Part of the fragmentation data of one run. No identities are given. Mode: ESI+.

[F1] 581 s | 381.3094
220.2440:2.1% 249.1771:2.0% 293.1211:2.5% 307.0587:2.2% 311.2004:7.4% 321.1548:2.1% 325.1642:3.1% 328.2344:14.5% 329.2071:11.0% 335.2493:6.2% 337.1565:2.3% 345.1616:4.4% 346.2509:74.7% 347.2439:10.0% 353.2569:3.8% 363.2433:90.2% 364.2429:100.0% 365.3175:2.7%

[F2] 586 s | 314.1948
150.1458:2.8% 195.0634:100.0% 196.0304:2.5% 211.1568:4.1% 240.1451:2.4% 241.0734:11.5% 253.1087:7.5% 258.1145:4.0% 268.1557:3.9% 278.1475:4.2% 279.1475:3.8% 286.1303:3.4% 296.1409:35.2% 297.1515:60.6%

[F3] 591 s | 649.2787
420.1685:10.9% 464.3629:2.1% 476.2039:4.1% 512.1961:41.4% 514.2728:23.5% 530.1990:54.3% 532.2374:17.2% 555.3268:2.5% 558.2080:100.0% 570.3221:3.0% 576.2010:85.3% 588.3016:12.0% 589.4289:3.1% 603.3898:2.5% 613.4639:5.4% 614.3033:29.4% 619.5792:4.5% 630.5912:4.4% 631.3871:24.0% 632.3194:38.1%

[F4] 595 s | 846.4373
283.0888:10.0% 295.2369:4.7% 415.2090:72.9% 432.2300:36.4% 459.3277:8.8% 461.3356:4.9% 499.2267:4.4% 507.3658:16.0% 508.4142:6.0% 564.4172:6.7% 586.5908:12.5% 647.6315:5.4% 660.6242:11.2% 661.6290:100.0% 678.5652:28.5% 679.5489:13.2% 703.3657:4.9% 707.1925:5.4% 721.4717:4.1% 724.6198:4.3% 731.4378:6.6% 745.4939:8.9% 749.2090:4.2% 753.2699:4.4% 755.2065:8.2% 759.5865:7.7% 789.0028:5.9% 790.5308:5.9% 792.9856:7.3% 793.6218:5.6% 810.4232:7.1% 811.3940:18.1% 827.7208:32.9% 828.4948:49.0% 829.4770:25.6% 830.3147:5.2%

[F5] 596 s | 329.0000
174.9490:10.5% 176.9564:5.1% 199.0166:2.9% 250.9780:52.1% 252.0650:3.6% 252.9653:100.0% 293.1400:2.1% 311.1634:5.4%

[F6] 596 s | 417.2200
119.0850:100.0% 120.0883:58.8% 121.0916:14.5%

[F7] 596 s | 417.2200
91.0655:3.2% 119.0490:100.0% 120.0567:70.8% 121.0472:18.3% 126.9886:7.8% 127.9879:4.3% 133.0209:4.7% 134.0246:3.9% 277.0785:2.1% 278.0686:5.2% 279.0933:6.9% 280.1013:2.8% 281.1763:2.4% 295.0804:5.6% 296.0939:18.4% 297.1024:22.6% 399.2000:5.2%

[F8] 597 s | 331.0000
174.9515:5.3% 176.9464:9.7% 252.9591:100.0% 253.8622:4.7% 254.9505:53.3% 275.0758:3.0% 312.1956:2.7% 313.1680:10.5%

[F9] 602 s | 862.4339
448.1868:5.8% 519.3210:5.1% 547.3251:8.2% 588.5670:5.2% 602.6092:10.5% 608.4346:5.7% 619.5427:6.8% 651.6362:20.1% 655.6300:6.2% 659.5984:9.3% 674.3662:5.7% 675.6557:5.9% 677.6037:79.8% 695.3371:5.7% 717.7973:8.0% 725.3820:6.6% 733.0777:6.9% 751.2807:5.3% 764.6635:6.9% 768.2173:7.0% 775.6321:14.0% 800.4156:7.0% 801.5228:5.5% 802.4781:15.5% 806.3583:12.0% 809.5835:11.3% 816.4000:6.2% 817.2782:7.6% 818.4534:14.0% 819.6270:10.7% 827.4293:91.4% 830.5372:8.4% 834.2409:8.0% 839.8124:5.2% 844.4363:100.0% 845.4637:78.5%

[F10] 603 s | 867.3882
283.0466:3.6% 437.1848:100.0% 453.1874:13.2% 585.5754:5.3% 607.6052:8.5% 627.5090:2.0% 682.5782:6.0% 747.4384:2.3% 773.2498:2.7% 789.4270:2.1% 795.4498:2.1% 807.5829:7.8% 814.4338:2.8% 823.5247:4.4% 831.3691:4.3% 832.3580:10.6% 835.3879:3.0% 849.3372:20.3% 850.4202:14.7%

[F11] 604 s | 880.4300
450.1761:36.2% 503.3320:2.5% 537.4329:5.4% 547.3187:3.2% 548.8807:2.7% 579.6122:3.2% 620.3998:6.0% 665.2562:100.0% 665.8846:17.7% 678.8194:2.8% 695.5920:12.7% 711.3138:3.8% 729.0732:4.3% 744.4528:2.1% 760.4318:2.7% 782.4716:3.3% 791.4866:2.6% 793.5722:10.0% 799.2836:4.0% 806.8496:2.6% 809.4258:2.1% 818.4841:4.7% 819.6447:4.0% 823.1579:4.1% 824.3557:2.3% 827.3741:7.1% 832.5451:2.3% 834.4945:4.7% 835.5942:2.3% 836.6581:2.2% 838.3781:2.4% 845.4072:34.1% 848.4495:3.0% 862.4260:33.3% 863.3715:40.1% 864.9327:2.5%

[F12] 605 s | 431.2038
119.0380:26.4% 133.0504:3.1% 135.0274:100.0% 279.0876:9.8% 280.1569:2.2% 281.0883:4.4% 297.1209:53.1% 311.1600:3.0% 413.1997:19.0% 414.3238:2.4%

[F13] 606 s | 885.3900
282.9902:22.9% 369.2698:2.8% 453.1866:71.2% 454.1866:100.0% 455.1716:72.9% 603.6393:9.6% 623.5724:2.7% 624.5048:5.4% 625.5397:54.7% 643.6578:2.7% 700.5649:3.1% 825.6712:2.5% 850.5276:5.7% 867.4354:15.0% 868.5448:6.0%

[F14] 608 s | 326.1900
141.0705:2.7% 151.0495:5.0% 153.0379:6.1% 165.0835:20.8% 177.0652:10.3% 179.0956:15.0% 195.0613:7.1% 197.1107:4.1% 207.0618:100.0% 223.1232:3.0% 224.0839:2.9% 225.1004:21.3% 235.0816:2.4% 265.1621:5.8% 309.1339:11.0%

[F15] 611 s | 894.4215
283.0459:15.8% 454.9725:10.4% 573.4742:9.2% 579.3654:12.6% 611.5786:29.3% 612.6027:14.7% 621.3704:9.0% 627.5712:10.8% 633.5477:10.5% 634.5532:21.9% 709.6851:22.5% 727.2952:13.2% 743.4789:18.4% 747.7963:10.0% 759.6613:8.4% 760.3673:23.9% 788.4229:7.8% 803.3473:8.4% 807.5157:11.0% 808.6065:11.8% 831.5948:7.4% 832.5393:7.5% 834.5322:22.7% 838.3928:16.4% 841.3974:15.8% 850.8574:13.3% 851.6249:14.7% 856.6727:11.7% 858.5851:19.9% 859.4285:48.5% 865.3525:8.1% 872.3001:9.9% 874.3999:9.4% 876.3922:71.9% 877.5031:100.0% 894.4249:59.2%

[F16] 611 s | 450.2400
107.8441:14.5% 108.0979:13.5% 113.0591:70.2% 114.0621:28.4% 118.0940:13.7% 127.9140:15.0% 131.0418:13.2% 133.0641:100.0% 134.0670:22.2% 160.0217:12.8% 181.9956:18.1% 190.2362:14.7% 195.1371:50.9% 201.9185:18.6% 233.1494:47.5% 280.2639:14.6% 286.3510:15.7% 303.0583:13.0% 379.1647:14.6% 400.8154:14.8%

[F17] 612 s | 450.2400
298.1232:3.4% 299.1404:5.2% 339.0919:2.0% 379.2001:2.6% 380.2739:2.7% 383.2864:11.0% 393.1607:2.7% 394.1314:7.9% 404.2298:2.5% 415.2250:7.7% 431.2867:6.9% 432.3672:30.9% 433.2306:100.0% 433.8686:4.8% 441.4648:2.9%

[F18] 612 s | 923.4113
299.0525:8.9% 388.3165:6.3% 475.0316:5.4% 493.2989:10.1% 495.1573:6.9% 511.2357:9.2% 523.4644:6.0% 537.3026:9.1% 567.8723:5.1% 593.2779:6.4% 601.2583:7.3% 613.4865:6.0% 619.3246:10.7% 624.5339:11.7% 651.4708:5.8% 663.4854:67.6% 679.4910:7.6% 681.6931:5.5% 747.5709:5.6% 773.4017:44.2% 785.4316:10.7% 789.3666:13.3% 799.5972:10.0% 809.4811:5.6% 810.5359:5.2% 843.5824:5.2% 858.6080:5.4% 863.6274:11.1% 867.5599:6.9% 877.4634:8.0% 879.6021:6.6% 888.5156:6.1% 891.4705:6.6% 893.6098:20.0% 895.4865:7.7% 905.4800:100.0%

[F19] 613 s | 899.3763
283.0346:6.3% 298.9898:9.7% 395.2236:5.5% 411.0770:8.4% 453.1811:35.2% 469.2535:13.6% 503.1725:9.9% 587.4041:8.6% 601.3203:11.3% 603.4625:5.5% 605.7488:5.7% 617.5528:12.5% 619.3213:5.8% 638.8267:5.2% 639.6039:43.4% 644.0720:6.0% 657.7006:11.2% 711.3212:6.9% 714.5266:6.9% 780.4526:5.2% 808.4805:6.9% 817.5165:6.1% 823.5327:5.5% 828.5014:5.4% 837.5797:7.1% 839.4184:6.2% 843.4839:7.8% 853.4091:14.0% 855.4482:5.3% 856.3703:14.1% 863.3823:8.8% 864.5508:18.6% 869.8144:7.3% 871.3101:13.0% 881.4220:100.0% 882.5131:61.0%

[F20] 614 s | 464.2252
213.0512:7.8% 237.0970:2.6% 239.0851:5.4% 247.0042:12.2% 251.1391:4.8% 259.1990:4.2% 297.1547:9.3% 313.1678:3.1% 314.1365:4.4% 319.2368:2.6% 339.0813:3.0% 343.1870:2.8% 350.2704:3.6% 353.0987:100.0% 370.1683:3.6% 387.1814:3.4% 391.3077:3.2% 393.3140:5.1% 394.2123:4.9% 401.3464:4.3% 404.1374:8.3% 408.2108:13.2% 411.2473:2.5% 418.3072:7.0% 420.2853:9.9% 421.2995:2.6% 428.4585:9.9% 429.2383:45.8% 432.0546:5.0% 433.2763:2.6% 436.1684:4.2% 446.2665:54.4% 447.2226:90.4% 447.9127:3.5% 455.0705:6.5% 455.9539:9.1%

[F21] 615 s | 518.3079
239.2201:2.2% 297.1277:4.1% 405.8948:2.4% 413.2574:2.2% 424.1770:3.5% 430.3428:3.6% 431.2940:4.6% 441.0118:2.2% 442.1493:4.4% 445.2819:2.7% 455.2870:2.9% 457.3731:2.2% 458.2976:2.9% 461.4189:2.0% 462.2935:5.6% 465.2262:9.1% 472.2441:5.7% 474.3584:4.6% 475.3364:2.5% 482.3370:5.3% 483.2810:56.5% 487.3912:2.6% 488.3876:4.0% 499.3975:3.8% 500.3270:45.2% 501.2141:100.0% 502.1827:2.7% 509.4345:11.6%

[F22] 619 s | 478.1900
119.0510:69.9% 120.0376:41.1% 121.0281:8.9% 132.9781:6.9% 133.9746:4.4% 135.0232:4.3% 173.0269:4.3% 180.0479:4.2% 223.0759:4.8% 225.1759:4.7% 251.0979:14.6% 252.1100:12.4% 253.1162:16.5% 267.1644:8.7% 268.0991:7.7% 269.1151:7.9% 279.1470:9.4% 280.1424:9.3% 281.0923:13.1% 299.1747:4.6% 327.2057:4.3% 328.1402:9.1% 340.1428:4.3% 344.2220:5.5% 357.1714:7.5% 358.0873:15.7% 414.1609:6.1% 415.1761:31.1% 430.2085:9.2% 431.2332:7.2% 432.2016:100.0% 443.2714:9.1% 459.2389:8.1% 460.2017:60.2% 461.2311:49.9% 469.8199:6.8%

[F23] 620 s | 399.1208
119.0329:33.9% 119.9726:2.2% 132.9860:8.8% 187.0834:18.7% 195.0173:6.5% 199.0243:3.5% 213.0174:16.9% 219.0432:2.6% 249.0572:22.0% 253.1976:2.5% 284.3118:2.1% 285.0819:8.2% 293.1497:2.8% 297.1156:31.7% 299.1091:29.3% 305.0731:2.5% 325.1089:3.4% 329.1239:11.6% 335.2256:2.7% 339.1959:5.5% 343.1624:6.0% 347.3424:3.3% 353.1915:11.4% 355.1888:4.6% 356.2332:4.3% 357.1153:6.3% 361.1962:4.0% 363.2651:16.2% 367.2648:3.1% 369.2158:5.6% 371.2097:8.3% 380.2210:6.0% 381.1860:100.0% 382.2145:11.2%

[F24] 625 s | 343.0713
133.0745:2.3% 155.1378:2.3% 215.1387:2.7% 223.1285:3.1% 225.0542:3.4% 229.0820:2.9% 237.1355:3.4% 240.1904:4.8% 241.0402:3.2% 243.0432:3.7% 259.1095:2.4% 266.0962:2.3% 267.1155:2.6% 269.1053:93.7% 270.1891:2.5% 271.1338:2.3% 273.1064:4.0% 281.1929:3.1% 282.1619:2.5% 283.2009:7.6% 285.2338:2.6% 286.1817:2.4% 287.1002:8.1% 296.2775:2.2% 297.1621:14.2% 299.1455:4.4% 301.1920:5.8% 307.1643:15.4% 308.3072:2.2% 311.0708:3.3% 312.9908:12.5% 315.1736:9.3% 324.1848:14.4% 325.1885:100.0% 326.1724:10.1% 326.9503:18.8%

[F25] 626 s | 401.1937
119.0851:100.0% 133.0642:3.8% 213.0537:6.6% 214.0571:7.3% 301.1164:6.4% 347.2174:4.6% 365.2280:9.1%

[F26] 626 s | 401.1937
97.1011:2.3% 119.0448:100.0% 132.9870:8.3% 151.0081:7.6% 157.0815:3.1% 173.0659:2.5% 215.0645:8.7% 233.0955:9.8% 235.0364:4.9% 249.0967:2.1% 265.0533:10.5% 295.1189:2.9% 301.1067:5.6% 327.0801:2.8% 331.1714:5.4% 345.1758:2.6% 347.1768:5.9% 355.1749:5.0% 357.1783:2.4% 365.2326:29.8% 369.1188:3.7% 373.2458:2.2% 383.2334:43.6% 384.1835:4.9%

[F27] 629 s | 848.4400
222.0703:9.8% 271.2462:9.7% 281.1934:5.4% 283.0363:9.4% 321.1342:6.5% 398.3558:8.4% 407.1241:7.5% 415.2677:61.9% 416.1998:100.0% 417.2300:73.2% 432.2058:63.8% 433.2942:77.2% 434.2770:52.4% 453.3139:4.8% 510.2320:5.9% 532.2618:5.7% 648.4084:8.7% 649.5105:11.8% 661.1926:6.8% 663.5766:19.1% 665.6187:8.5% 725.6045:5.4% 741.3874:5.0% 746.5545:8.1% 747.4981:13.8% 793.5464:8.9% 795.2652:5.9% 805.3802:6.5% 811.7252:8.3% 812.5024:15.8% 813.5271:39.4% 824.1787:8.1% 827.5523:7.0% 829.6902:13.4% 830.5814:25.0% 831.5028:55.2%

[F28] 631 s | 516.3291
137.9984:6.7% 293.1730:5.3% 375.2766:10.3% 382.1761:5.7% 411.2249:2.2% 415.1644:17.4% 416.2791:3.5% 417.2570:2.1% 429.2108:7.3% 430.2412:8.4% 453.3231:3.1% 455.3357:2.1% 456.2395:2.5% 459.2958:2.3% 460.2633:8.0% 463.1780:3.2% 470.3018:7.3% 471.2523:3.5% 472.3311:2.5% 481.2882:25.0% 485.3507:3.9% 486.2473:12.4% 488.3093:2.0% 497.5073:3.4% 498.2704:34.2% 499.2632:100.0% 507.5933:3.9%

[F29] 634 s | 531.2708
111.0079:2.0% 119.0253:33.6% 132.9889:29.9% 150.9874:3.4% 157.0746:4.7% 171.1438:2.4% 187.0915:2.8% 199.1098:4.1% 205.0613:2.2% 217.0574:4.4% 220.0741:2.2% 229.0949:2.7% 235.1297:66.3% 237.1250:9.2% 243.0569:31.8% 245.0728:3.0% 247.0878:5.8% 253.1247:2.4% 261.0871:11.9% 277.0692:5.3% 279.0801:16.0% 295.1031:4.7% 307.0837:75.5% 397.1619:51.1% 397.7835:2.6% 411.1653:100.0% 513.3312:2.3%

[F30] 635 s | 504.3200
295.1541:2.1% 363.2633:2.1% 413.2493:2.5% 415.1913:17.7% 416.2118:2.6% 417.2917:2.3% 429.2299:3.0% 430.2407:6.7% 458.1913:3.3% 460.2947:2.1% 468.4280:2.2% 469.2242:16.4% 486.1783:15.0% 487.2967:100.0%

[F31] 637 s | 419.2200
91.0577:3.5% 92.1244:3.4% 119.0308:90.9% 120.0297:100.0% 121.0274:47.7% 122.0211:7.9% 127.0025:4.6% 128.0380:4.8% 128.9499:4.6% 132.9796:5.2% 133.9595:5.2% 134.9970:3.7% 249.0705:2.9% 250.0647:2.1% 278.2233:2.2% 279.0777:3.9% 280.0467:6.2% 281.1254:7.6% 282.1739:4.0% 283.1056:19.9% 296.1751:2.1% 297.0768:14.9% 298.1017:25.2% 299.1051:25.3% 345.2353:2.5% 349.2490:2.6% 363.1301:13.1% 373.2519:2.3% 375.2325:2.2% 383.3547:4.3% 391.2272:2.6% 400.3130:3.4% 401.1875:38.8% 402.2246:9.0% 419.2257:52.2%

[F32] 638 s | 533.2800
119.0513:42.5% 120.0464:23.6% 133.0052:38.4% 134.0149:18.5% 151.0325:4.4% 157.0258:5.2% 199.1173:4.6% 217.1006:5.1% 235.1218:49.5% 236.1230:63.0% 237.1246:22.2% 238.1360:7.2% 243.1104:24.6% 244.0884:25.5% 245.0930:10.7% 246.1396:4.1% 247.1101:5.6% 248.1727:5.9% 261.0958:9.2% 262.1024:10.6% 263.1514:4.9% 279.1019:14.1% 280.1091:14.6% 281.1109:4.3% 307.0931:47.2% 308.1143:60.4% 309.1122:27.0% 397.2148:17.3% 398.2202:56.0% 399.2111:29.0% 411.1877:29.7% 412.2022:100.0% 413.2066:55.8% 473.1595:5.5% 515.3127:39.2% 516.3180:9.9%

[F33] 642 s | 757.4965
184.0965:4.0% 233.1291:3.3% 269.1652:3.6% 307.2381:3.9% 324.9933:4.4% 327.1705:2.8% 339.0964:7.0% 343.1374:100.0% 344.2199:3.6% 429.1611:3.6% 437.1800:71.4% 437.9899:8.6% 453.2838:6.4% 469.2966:7.6% 491.2847:5.5% 503.2701:4.6% 599.8013:7.3% 603.5459:20.4% 623.5274:6.0% 638.4147:4.3% 659.7375:2.7% 661.3540:3.3% 683.3959:3.5% 690.4176:3.0% 697.5134:7.0% 700.7870:3.0% 701.4208:2.8% 704.4767:5.3% 711.3394:7.6% 713.5325:3.9% 714.5456:4.3% 721.4569:5.3% 722.4164:23.3% 727.3442:5.5% 739.3989:43.3% 740.4277:39.4%

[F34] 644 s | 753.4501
233.1095:19.0% 279.2326:12.2% 293.1448:28.3% 339.2122:64.6% 356.7956:6.3% 392.3323:14.2% 393.2548:13.3% 437.1923:14.1% 453.1511:9.5% 463.2912:5.0% 467.2692:6.7% 495.4304:5.5% 529.2863:6.5% 543.3479:5.3% 602.3606:6.4% 612.7282:6.1% 619.1878:77.8% 620.3769:9.0% 655.5884:7.6% 665.2375:4.9% 677.4317:6.9% 690.4416:5.2% 693.4498:65.3% 697.3327:10.8% 707.4491:18.5% 709.4164:5.2% 710.5742:6.0% 717.4570:12.0% 718.4564:32.0% 721.3761:4.7% 723.0549:21.6% 725.5027:4.8% 726.6420:5.3% 735.4024:100.0% 736.4215:85.8% 737.3418:6.4%

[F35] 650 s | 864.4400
257.2552:6.9% 441.2452:7.2% 461.9155:6.6% 528.8408:6.7% 540.7219:5.2% 570.2682:4.8% 583.3854:4.2% 604.6001:4.9% 653.6020:57.9% 655.7327:6.6% 677.3224:8.8% 679.0480:9.1% 679.7078:66.4% 696.3638:8.1% 699.3910:6.2% 730.4019:6.0% 763.5209:5.4% 766.7518:7.3% 773.5059:4.2% 774.7787:4.3% 777.6168:6.9% 784.4590:7.3% 801.2906:12.2% 803.4774:12.1% 804.6240:10.9% 808.5377:6.8% 818.5284:8.8% 819.9254:4.6% 820.5676:10.8% 828.7574:6.8% 829.6019:17.5% 839.3011:8.8% 842.5653:4.6% 846.5610:72.1% 847.6288:100.0% 848.3256:4.4%

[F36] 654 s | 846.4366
233.0711:2.5% 397.2978:3.3% 415.2414:100.0% 416.9264:2.2% 432.2029:95.8% 435.0947:2.3% 562.5208:3.0% 575.3430:2.8% 590.5598:3.6% 661.7245:11.7% 690.3843:8.5% 713.1813:3.5% 715.7530:7.3% 763.1084:23.8% 828.3291:5.6%

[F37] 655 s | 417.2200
119.0850:100.0% 120.0883:55.4% 121.0916:16.5%

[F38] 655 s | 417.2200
91.0923:3.5% 119.0161:100.0% 120.0054:69.5% 121.0252:18.8% 126.9605:8.6% 128.0370:4.2% 128.9721:2.4% 132.9731:4.9% 133.9940:3.4% 248.0191:2.2% 249.1250:2.4% 278.0386:5.9% 279.0296:7.3% 280.0693:2.7% 281.1396:2.7% 295.0564:4.9% 296.0510:17.9% 297.0569:25.5% 399.1647:3.1%

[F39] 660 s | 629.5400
145.0790:2.5% 159.0655:2.4% 161.0477:2.2% 163.0855:3.0% 173.0636:2.5% 175.0593:3.5% 177.1142:2.7% 187.0714:2.7% 189.0925:2.7% 201.1420:3.2% 203.1121:4.3% 204.1032:2.2% 215.0846:2.2% 267.2252:5.6% 269.1782:3.4% 270.2202:4.3% 271.1829:10.3% 289.1879:7.9% 327.2182:3.8% 341.2821:100.0% 342.2865:67.8% 343.2750:32.3% 344.2182:2.2% 345.2740:30.2% 555.5502:4.1% 573.4451:2.9% 586.7937:16.2% 594.4104:3.3% 609.5641:4.2% 611.3097:8.1% 612.2379:8.6%

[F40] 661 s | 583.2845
209.0863:4.1% 223.1225:2.4% 263.1083:3.1% 341.1908:2.8% 395.1134:3.4% 411.3079:3.1% 412.2693:2.2% 433.3036:2.4% 449.2250:4.1% 469.1500:100.0% 470.1559:11.7% 483.3697:2.0% 489.1634:24.7% 490.1787:4.9% 503.4498:5.6% 513.3258:2.7% 523.1911:2.6% 527.2379:3.1% 536.4553:4.5% 537.3386:5.2% 547.3137:2.2% 548.3832:5.6% 553.3432:9.2% 565.3792:36.7% 566.3135:13.0% 574.8001:6.6%

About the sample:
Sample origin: Homo sapiens
Instrument: LTQ Orbitrap Velos
Preparation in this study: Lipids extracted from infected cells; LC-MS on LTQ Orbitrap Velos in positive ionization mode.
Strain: 2B4
Method: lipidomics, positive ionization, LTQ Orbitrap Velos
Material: cells
Treatment: icSARS-CoV delta ORF6 mutant infection
Dose: MOI 5
Time: 36 h post-infection
Title: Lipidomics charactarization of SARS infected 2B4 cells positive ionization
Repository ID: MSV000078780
